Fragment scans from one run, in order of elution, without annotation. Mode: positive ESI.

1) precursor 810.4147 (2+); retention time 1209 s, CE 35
peakList = [(1222.5436,0.05),(1221.5222,0.10),(1165.5415,0.11),(1164.4611,0.22),(1065.4807,0.09),(994.4414,0.05),(793.5034,0.08),(788.0838,0.14),(737.4481,0.14),(736.5518,1.00),(727.7530,0.07),(722.5876,0.15),(680.5912,0.28),(679.8117,0.34),(666.0856,0.13)]

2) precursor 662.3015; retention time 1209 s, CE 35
peakList = [(644.6714,1.00),(643.9662,0.30),(640.3514,0.44),(637.1985,0.16),(632.5414,0.16),(625.3431,0.56),(617.5162,0.38),(614.3946,0.14),(599.0811,0.19),(584.1249,0.24),(567.8360,0.11),(565.8342,0.47),(560.3898,0.18),(539.7602,0.13),(514.0984,0.18),(512.2612,0.16),(473.9271,0.12),(442.0165,0.22),(428.0397,0.13),(380.7942,0.38),(362.3552,0.15),(357.2664,0.24),(342.9726,0.46),(304.1974,0.12),(277.1534,0.15),(275.2481,0.20),(230.1399,0.20),(221.1065,0.15)]

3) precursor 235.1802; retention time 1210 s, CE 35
peakList = [(87.1416,0.05),(86.0191,1.00)]

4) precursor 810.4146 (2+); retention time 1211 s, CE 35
peakList = [(1222.5603,0.05),(1221.5953,0.09),(1165.4807,0.11),(1164.4476,0.22),(1066.4041,0.05),(1065.4385,0.08),(793.1385,0.08),(788.1456,0.18),(737.4274,0.15),(736.5537,1.00),(727.5432,0.04),(722.6301,0.13),(680.5392,0.27),(679.8312,0.33),(666.5883,0.08),(665.8516,0.08)]

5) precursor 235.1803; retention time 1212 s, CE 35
peakList = [(87.1461,0.05),(86.0453,1.00)]

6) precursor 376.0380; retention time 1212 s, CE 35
peakList = [(308.9589,0.05),(307.9717,1.00)]

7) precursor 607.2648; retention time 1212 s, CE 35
peakList = [(578.3461,0.08),(577.2988,0.25),(449.2311,0.24),(448.2443,1.00),(436.2170,0.11),(398.2455,0.24),(397.2341,0.98),(395.3127,0.16),(368.1886,0.13),(366.3688,0.05),(365.1940,0.14),(236.1996,0.09),(195.0787,0.18)]

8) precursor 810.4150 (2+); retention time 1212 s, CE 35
peakList = [(1222.5354,0.06),(1221.5386,0.08),(1165.5654,0.10),(1164.4775,0.18),(1066.3807,0.05),(1065.4185,0.08),(994.4026,0.05),(793.9495,0.04),(793.1280,0.06),(788.5604,0.09),(787.7953,0.13),(737.5223,0.13),(736.5766,1.00),(727.7409,0.05),(722.7507,0.15),(680.5754,0.28),(679.8730,0.39),(666.0914,0.13)]

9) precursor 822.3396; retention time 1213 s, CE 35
peakList = [(813.6347,0.90),(812.7662,1.00),(805.1024,0.26),(804.3047,0.18),(799.5469,0.35),(795.8455,0.16),(791.1041,0.31),(753.8762,0.14),(739.9110,0.37),(738.9149,0.27),(733.7896,0.36),(692.2303,0.14),(691.2691,0.25),(683.4125,0.18),(682.4040,0.47),(677.5290,0.26),(676.9175,0.19),(669.1175,0.34),(668.3782,0.24),(648.2084,0.15),(623.5978,0.20),(622.4422,0.15),(583.4446,0.30),(577.1633,0.15),(445.7728,0.13),(444.0995,0.31),(443.1342,0.25),(441.9438,0.34)]

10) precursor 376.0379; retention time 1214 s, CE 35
peakList = [(309.0571,0.06),(307.9565,1.00)]

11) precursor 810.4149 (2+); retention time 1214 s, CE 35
peakList = [(1222.5574,0.10),(1221.5076,0.13),(1166.5071,0.04),(1165.5706,0.18),(1164.5103,0.34),(1066.4551,0.08),(1065.4358,0.16),(994.4006,0.07),(794.1050,0.05),(793.1547,0.13),(788.1581,0.29),(737.0259,0.84),(736.3270,1.00),(728.1703,0.08),(722.6385,0.23),(680.5385,0.51),(679.7686,0.54),(666.5833,0.14),(665.8491,0.16)]

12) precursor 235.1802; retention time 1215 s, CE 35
peakList = [(87.0551,0.05),(86.0518,1.00)]

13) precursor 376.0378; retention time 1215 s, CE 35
peakList = [(308.9496,0.07),(307.9591,1.00)]

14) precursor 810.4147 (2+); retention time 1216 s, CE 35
peakList = [(1221.5737,0.10),(1165.4807,0.09),(1164.4894,0.16),(1065.4941,0.09),(793.5453,0.07),(788.1717,0.17),(736.7612,1.00),(736.0389,0.07),(722.6559,0.14),(680.5818,0.30),(679.7922,0.27),(666.1451,0.16)]

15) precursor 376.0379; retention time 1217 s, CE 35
peakList = [(309.0624,0.08),(307.9382,1.00)]

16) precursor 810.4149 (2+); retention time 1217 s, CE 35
peakList = [(1222.5465,0.06),(1221.4751,0.14),(1166.5388,0.05),(1165.4860,0.17),(1164.4263,0.30),(1066.5068,0.06),(1065.4463,0.13),(994.5125,0.05),(793.5854,0.10),(788.6178,0.13),(787.8549,0.14),(737.0566,0.83),(736.3104,1.00),(727.6752,0.09),(722.6907,0.24),(681.0519,0.13),(680.0670,0.79),(679.2260,0.05),(666.5792,0.12),(665.8615,0.16),(308.2016,0.05)]

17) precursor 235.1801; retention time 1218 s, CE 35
peakList = [(87.1516,0.05),(86.0448,1.00)]

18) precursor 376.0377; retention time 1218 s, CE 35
peakList = [(309.0059,0.08),(307.9709,1.00)]

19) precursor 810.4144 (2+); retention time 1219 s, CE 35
peakList = [(1222.6143,0.05),(1221.5331,0.10),(1165.5659,0.12),(1164.5100,0.20),(1065.5465,0.10),(994.3403,0.05),(793.2782,0.07),(788.0546,0.19),(737.5533,0.16),(736.5460,1.00),(727.6962,0.06),(723.1071,0.06),(722.4555,0.08),(680.9366,0.08),(679.9986,0.57),(665.9797,0.16)]

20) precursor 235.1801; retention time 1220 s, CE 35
peakList = [(87.0412,0.05),(86.0307,1.00)]

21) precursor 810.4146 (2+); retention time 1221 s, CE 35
peakList = [(1221.5044,0.08),(1165.4969,0.11),(1164.4376,0.21),(1066.4620,0.04),(1065.4203,0.07),(994.4692,0.05),(794.0565,0.04),(793.4193,0.05),(788.6367,0.10),(787.8043,0.10),(737.5069,0.12),(736.6015,1.00),(727.6572,0.05),(723.1725,0.06),(722.5031,0.10),(681.1143,0.07),(680.0404,0.51),(666.0565,0.13)]

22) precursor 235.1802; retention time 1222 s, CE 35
peakList = [(87.0603,0.05),(86.0420,1.00)]

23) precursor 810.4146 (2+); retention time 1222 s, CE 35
peakList = [(1222.5763,0.05),(1221.5710,0.09),(1166.4518,0.05),(1165.5624,0.08),(1164.5242,0.19),(1066.4316,0.04),(1065.4448,0.08),(994.3721,0.05),(793.6213,0.06),(788.1279,0.17),(737.5414,0.12),(736.5588,1.00),(727.6633,0.07),(723.1984,0.09),(722.3654,0.08),(680.9391,0.06),(680.0264,0.51),(666.0990,0.14)]

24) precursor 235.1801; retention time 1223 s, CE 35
peakList = [(87.0511,0.05),(86.0340,1.00)]

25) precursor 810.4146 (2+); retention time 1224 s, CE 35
peakList = [(1222.4886,0.06),(1221.4894,0.08),(1165.5048,0.12),(1164.5072,0.17),(1065.4265,0.08),(793.1312,0.06),(788.4990,0.12),(787.8397,0.09),(737.5212,0.12),(736.5776,1.00),(727.9661,0.07),(722.6653,0.12),(680.8936,0.06),(680.0224,0.54),(666.5873,0.08),(665.8220,0.07)]

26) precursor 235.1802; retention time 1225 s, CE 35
peakList = [(87.0544,0.06),(86.0558,1.00)]

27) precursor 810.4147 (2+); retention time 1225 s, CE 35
peakList = [(1222.6293,0.08),(1221.5067,0.13),(1166.5559,0.06),(1165.5403,0.20),(1164.5472,0.31),(1066.4734,0.08),(1065.4360,0.13),(994.3745,0.05),(794.1423,0.05),(793.1764,0.12),(788.9460,0.05),(788.0948,0.28),(737.0754,0.91),(736.3509,1.00),(728.5651,0.04),(727.6083,0.08),(722.6563,0.27),(680.5990,0.50),(679.8170,0.57),(666.5422,0.18),(665.8314,0.15),(308.1788,0.05)]

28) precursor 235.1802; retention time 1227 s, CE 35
peakList = [(87.0345,0.05),(86.0571,1.00)]

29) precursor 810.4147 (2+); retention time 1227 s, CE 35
peakList = [(1222.5460,0.06),(1221.5172,0.10),(1165.5195,0.10),(1164.5420,0.19),(1066.4109,0.05),(1065.3762,0.07),(994.4373,0.05),(793.1342,0.07),(788.6390,0.10),(787.8682,0.09),(737.5230,0.09),(736.6086,1.00),(735.8445,0.05),(728.2038,0.05),(722.6156,0.14),(680.5297,0.31),(679.7795,0.31),(666.6155,0.06),(665.9145,0.09)]

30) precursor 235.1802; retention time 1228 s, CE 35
peakList = [(87.0462,0.06),(86.0532,1.00)]

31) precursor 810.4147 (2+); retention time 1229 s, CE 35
peakList = [(1222.5300,0.12),(1221.5551,0.18),(1166.5544,0.06),(1165.5100,0.21),(1164.4827,0.34),(1066.4333,0.08),(1065.5154,0.14),(995.4885,0.04),(994.4720,0.07),(793.6192,0.12),(792.8253,0.06),(789.0181,0.07),(788.0500,0.26),(737.0339,1.00),(736.3096,1.00),(728.5544,0.04),(727.7195,0.07),(722.5937,0.29),(681.4940,0.04),(680.5228,0.54),(679.7689,0.60),(666.0670,0.28),(308.1778,0.04)]

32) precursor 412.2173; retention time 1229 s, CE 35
peakList = [(394.8356,0.06),(394.0980,0.07),(295.0221,1.00),(279.9938,0.04),(277.0193,0.19),(262.9872,0.66),(258.9724,0.52),(245.0970,0.12),(240.9505,0.13),(233.1763,0.18),(227.0671,0.04),(222.9831,0.05),(217.0470,0.11),(215.1508,0.10),(197.0487,0.05),(163.1278,0.12),(144.9664,0.09),(127.0009,0.05)]

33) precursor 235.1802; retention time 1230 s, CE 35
peakList = [(87.0289,0.06),(86.0368,1.00)]

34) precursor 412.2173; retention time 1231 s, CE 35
peakList = [(294.8661,1.00),(276.9765,0.13),(263.0745,0.45),(258.8931,0.42),(245.2381,0.08),(241.1635,0.06),(233.0442,0.13),(217.0967,0.06),(215.1671,0.07),(162.9060,0.10),(145.0561,0.06)]

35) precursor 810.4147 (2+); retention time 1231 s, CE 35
peakList = [(1221.5585,0.12),(1165.4958,0.07),(1164.5259,0.26),(1065.4194,0.10),(994.3462,0.06),(801.7261,0.05),(793.1420,0.09),(788.5094,0.06),(787.8520,0.12),(736.4806,1.00),(727.6629,0.06),(722.5687,0.14),(680.3998,0.12),(679.7800,0.48),(665.8036,0.12)]

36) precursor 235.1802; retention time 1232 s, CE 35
peakList = [(87.0481,0.06),(86.0535,1.00)]

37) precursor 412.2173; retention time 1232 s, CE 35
peakList = [(394.6823,0.09),(294.8757,1.00),(277.1419,0.11),(263.0307,0.48),(258.8851,0.45),(245.1380,0.08),(240.8832,0.09),(233.1280,0.14),(216.9841,0.09),(215.1210,0.07),(162.9948,0.10),(145.0738,0.04)]

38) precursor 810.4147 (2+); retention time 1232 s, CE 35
peakList = [(1221.4946,0.13),(1165.5186,0.07),(1164.4799,0.26),(1065.3652,0.11),(994.2825,0.07),(801.7743,0.05),(793.1514,0.09),(788.4809,0.06),(787.8708,0.12),(736.4964,1.00),(727.7386,0.05),(722.5554,0.15),(679.9506,0.55),(665.9645,0.14)]

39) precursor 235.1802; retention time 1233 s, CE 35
peakList = [(87.1600,0.05),(86.0338,1.00)]

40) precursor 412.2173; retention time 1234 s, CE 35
peakList = [(394.7381,0.09),(294.9707,1.00),(294.3458,0.20),(276.9006,0.16),(262.9686,0.63),(258.9700,0.46),(258.3193,0.09),(245.2498,0.08),(240.8723,0.11),(233.0492,0.19),(217.0551,0.07),(215.0826,0.08),(197.0645,0.04),(162.9072,0.10),(145.0556,0.06)]

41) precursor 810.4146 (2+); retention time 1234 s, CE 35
peakList = [(1221.5334,0.11),(1165.6127,0.07),(1164.5223,0.24),(1065.4443,0.09),(994.4329,0.05),(793.1965,0.09),(788.0437,0.18),(736.4888,1.00),(722.3569,0.12),(680.4158,0.12),(679.7873,0.44),(666.0187,0.13)]

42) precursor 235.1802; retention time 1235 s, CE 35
peakList = [(87.1009,0.06),(86.0228,1.00)]

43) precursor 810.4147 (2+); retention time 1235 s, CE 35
peakList = [(1222.5575,0.10),(1221.5190,0.12),(1166.5500,0.06),(1165.4784,0.20),(1164.4385,0.27),(1066.3757,0.08),(1065.4165,0.11),(994.3851,0.07),(794.0027,0.06),(793.1595,0.12),(788.5500,0.18),(787.7568,0.16),(737.1309,0.69),(736.3571,1.00),(727.9814,0.08),(723.4564,0.06),(722.6214,0.16),(681.0648,0.11),(680.0843,0.80),(666.5483,0.11),(665.8621,0.13),(456.2255,0.04)]

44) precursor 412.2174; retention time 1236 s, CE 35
peakList = [(343.9895,0.08),(295.0923,1.00),(294.3064,0.16),(276.8350,0.17),(263.0631,0.50),(258.8176,0.56),(245.0187,0.11),(241.1033,0.07),(233.1338,0.16),(222.8558,0.06),(216.9018,0.12),(215.0680,0.10),(162.9779,0.11),(145.0216,0.07),(139.1521,0.05),(127.0153,0.05)]

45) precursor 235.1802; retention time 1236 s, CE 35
peakList = [(87.1314,0.05),(86.0567,1.00)]

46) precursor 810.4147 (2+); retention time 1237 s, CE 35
peakList = [(1222.5199,0.09),(1221.5674,0.14),(1166.5894,0.04),(1165.5215,0.18),(1164.5164,0.32),(1066.5486,0.06),(1065.4717,0.13),(994.4377,0.07),(794.1531,0.05),(793.4426,0.07),(788.6409,0.13),(787.8129,0.15),(737.0589,0.79),(736.3377,1.00),(727.9111,0.10),(722.6007,0.20),(680.5603,0.40),(679.8101,0.54),(666.0888,0.21),(308.2263,0.05)]

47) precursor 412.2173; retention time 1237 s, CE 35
peakList = [(343.9098,0.21),(294.8806,1.00),(276.8646,0.19),(262.9502,0.49),(259.0544,0.39),(245.1565,0.07),(241.0367,0.10),(233.0872,0.14),(216.8596,0.10),(215.1320,0.08),(162.8589,0.12),(145.1434,0.06)]

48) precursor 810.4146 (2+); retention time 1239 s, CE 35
peakList = [(1222.5659,0.12),(1221.5078,0.12),(1166.5562,0.06),(1165.5784,0.20),(1164.4845,0.36),(1066.4781,0.08),(1065.4053,0.13),(994.3667,0.07),(793.4565,0.10),(792.8273,0.08),(788.5467,0.19),(787.7797,0.16),(738.0316,0.05),(737.0511,0.87),(736.3826,1.00),(735.7696,0.09),(728.1259,0.10),(727.3245,0.04),(722.6146,0.22),(680.5571,0.45),(679.8981,0.49),(679.2034,0.04),(666.6829,0.14),(665.8672,0.15),(308.2057,0.05)]

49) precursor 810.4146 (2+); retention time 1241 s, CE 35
peakList = [(1222.4835,0.08),(1221.5125,0.16),(1166.5930,0.06),(1165.5095,0.18),(1164.6123,0.32),(1066.4979,0.07),(1065.3914,0.12),(994.5048,0.07),(794.1718,0.05),(793.2021,0.11),(788.9389,0.05),(788.0762,0.29),(737.0922,0.80),(736.3405,1.00),(727.6185,0.08),(723.0687,0.14),(722.4036,0.14),(680.5334,0.49),(679.8484,0.55),(667.1268,0.06),(666.0359,0.27),(308.3312,0.05)]

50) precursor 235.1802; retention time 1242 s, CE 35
peakList = [(87.0532,0.05),(86.0241,1.00)]

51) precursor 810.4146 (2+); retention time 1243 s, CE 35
peakList = [(1221.5234,0.08),(1165.6544,0.06),(1164.5181,0.24),(1065.3942,0.11),(994.5822,0.06),(801.6476,0.07),(793.5674,0.07),(792.7391,0.04),(788.0305,0.18),(736.5195,1.00),(727.6193,0.06),(722.5506,0.14),(680.4173,0.11),(679.7747,0.42),(665.8539,0.11)]

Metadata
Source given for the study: Cucurbita maxima
Mass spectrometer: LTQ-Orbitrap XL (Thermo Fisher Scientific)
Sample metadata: isolate: KDRI2022_SE67_CM0001; treatment: boiled; organism: Cucurbita maxima; tissue: fruit
Project: LC-MS analysis of boiled squash
